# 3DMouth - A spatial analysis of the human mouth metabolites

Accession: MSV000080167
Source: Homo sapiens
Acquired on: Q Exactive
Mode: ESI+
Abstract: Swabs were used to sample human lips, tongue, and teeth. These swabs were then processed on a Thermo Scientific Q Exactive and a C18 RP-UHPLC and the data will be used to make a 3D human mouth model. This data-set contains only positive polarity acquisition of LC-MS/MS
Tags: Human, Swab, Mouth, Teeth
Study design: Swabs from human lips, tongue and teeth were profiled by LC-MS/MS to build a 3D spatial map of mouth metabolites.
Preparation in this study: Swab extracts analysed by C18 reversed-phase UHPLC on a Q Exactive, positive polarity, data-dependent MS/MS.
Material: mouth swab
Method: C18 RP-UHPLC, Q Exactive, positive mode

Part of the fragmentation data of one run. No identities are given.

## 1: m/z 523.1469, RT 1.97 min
160.989 31
179.000 272
271.026 153
288.029 201
289.037 999
290.039 148
291.038 65
306.039 42
307.045 30

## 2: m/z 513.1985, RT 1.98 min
151.034 182
173.019 57
173.081 38
253.055 37
257.050 179
257.099 121
258.052 34
259.075 73
279.081 999
280.085 130
385.097 34

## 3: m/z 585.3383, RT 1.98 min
102.093 66
114.092 397
123.092 115
149.071 91
158.118 999
159.121 81
193.097 188
219.076 294
273.064 83
279.081 72
331.135 113
341.160 361
342.163 95
585.338 259

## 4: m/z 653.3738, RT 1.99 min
114.092 339
149.073 51
155.072 94
158.118 999
159.123 73
173.083 43
175.087 314
222.164 176
409.202 43
653.376 330

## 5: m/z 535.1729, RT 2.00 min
114.092 360
123.093 51
151.036 181
158.118 699
173.020 52
214.061 40
219.076 712
222.164 148
273.069 44
279.081 999
280.089 119
291.080 43
292.166 296
301.128 344

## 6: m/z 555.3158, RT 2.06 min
145.074 144
189.063 68
289.152 999
290.155 184

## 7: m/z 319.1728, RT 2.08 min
114.092 7
319.173 999

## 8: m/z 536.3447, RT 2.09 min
114.092 341
158.118 999
159.121 102
219.076 939
220.080 138
245.186 77
292.165 401
293.168 85
536.344 391

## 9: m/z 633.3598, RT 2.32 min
111.044 41
114.092 415
155.070 287
158.118 999
159.121 95
173.081 112
217.107 42
389.180 115
633.359 331

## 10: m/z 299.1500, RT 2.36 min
106.065 71
108.068 55
123.092 999
124.095 89
149.071 39
151.087 269
163.028 32
193.138 31
203.022 32
273.064 32
299.150 34

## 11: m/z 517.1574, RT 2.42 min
273.064 31
301.059 999
302.063 144
319.070 350
320.073 49

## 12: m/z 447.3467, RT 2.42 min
89.061 198
103.077 148
123.092 100
133.088 148
149.071 480
155.071 207
167.118 471
175.088 50
193.097 469
255.057 51
255.137 48
301.059 999
302.068 136
319.070 333

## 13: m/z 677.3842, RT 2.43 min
111.044 42
114.092 377
155.070 345
158.118 999
159.121 95
173.081 69
217.107 47
433.207 75
677.385 293

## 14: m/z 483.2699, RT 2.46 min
83.086 200
149.071 127
167.081 999
168.085 95
249.159 122

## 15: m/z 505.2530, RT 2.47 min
145.074 38
158.117 31
239.089 999
240.092 119
289.152 231
290.155 46
309.041 46

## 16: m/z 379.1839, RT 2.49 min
114.091 29
149.071 18
188.079 17
189.103 24
213.113 13
214.058 52
223.039 19
231.120 102
232.127 11
241.053 13
251.033 23
269.049 13
363.143 27
379.184 999

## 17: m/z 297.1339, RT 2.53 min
103.076 35
114.092 31
123.092 85
149.071 999
150.075 101
166.123 82
247.019 30
251.150 36
253.054 39

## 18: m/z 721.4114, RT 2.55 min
111.044 52
114.092 391
155.070 293
158.117 999
159.121 86
173.081 83
217.107 47
477.232 38
721.411 281

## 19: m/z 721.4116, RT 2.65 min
111.044 39
114.092 387
155.070 279
158.117 999
159.121 96
173.081 79
217.107 55
477.233 47
721.411 304

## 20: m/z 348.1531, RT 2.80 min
89.060 39
111.044 34
114.092 33
155.070 42
157.084 26
173.081 59
175.045 60
188.079 237
214.059 35
217.107 113
232.069 426
233.072 56
333.155 40
348.154 999

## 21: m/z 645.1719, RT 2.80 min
114.092 43
119.002 69
145.017 56
155.070 40
158.117 110
163.028 612
181.038 171
191.023 944
192.026 60
209.033 174
365.065 999
366.069 172
383.076 186
384.079 36

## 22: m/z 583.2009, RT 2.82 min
303.095 999
304.098 178

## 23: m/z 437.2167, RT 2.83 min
293.137 230
294.140 54
303.095 33
319.116 47
321.105 61
337.071 37
337.089 47
337.127 999
338.130 242
363.142 45
437.223 724

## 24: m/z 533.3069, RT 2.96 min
87.045 37
89.060 634
103.076 996
104.079 64
133.086 479
147.102 357
149.071 122
175.086 61
177.112 152
193.097 999
194.101 124
385.243 169
386.246 46
533.306 252

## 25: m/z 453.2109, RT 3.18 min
114.092 33
145.074 23
155.070 36
158.118 22
173.081 31
217.107 20
293.137 167
294.140 40
319.117 34
331.126 115
332.130 22
337.127 251
338.130 66
453.211 999

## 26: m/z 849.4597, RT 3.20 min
111.044 47
114.092 400
155.070 284
158.118 999
159.121 92
173.081 117
217.107 69
436.232 45
437.215 34
849.458 207

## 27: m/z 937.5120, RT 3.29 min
111.044 57
114.092 403
155.070 316
158.118 999
159.121 82
173.081 77
217.107 48
937.511 123

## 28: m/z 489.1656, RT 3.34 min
145.017 62
163.028 263
181.038 53
207.054 42
251.080 999
252.083 95
255.054 81
273.064 368
274.068 48
291.075 86
317.090 45
361.117 356
362.120 57
489.165 890

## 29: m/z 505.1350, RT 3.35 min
123.092 238
167.118 135
179.000 722
245.011 142
245.047 232
267.052 380
271.026 747
288.029 554
289.036 888
290.039 154
315.052 195
377.089 999
378.092 227
505.136 919

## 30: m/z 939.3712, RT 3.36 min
163.028 76
251.080 563
252.083 53
255.054 37
273.064 214
291.075 59
317.091 33
361.117 246
362.120 38
489.164 999
490.167 238
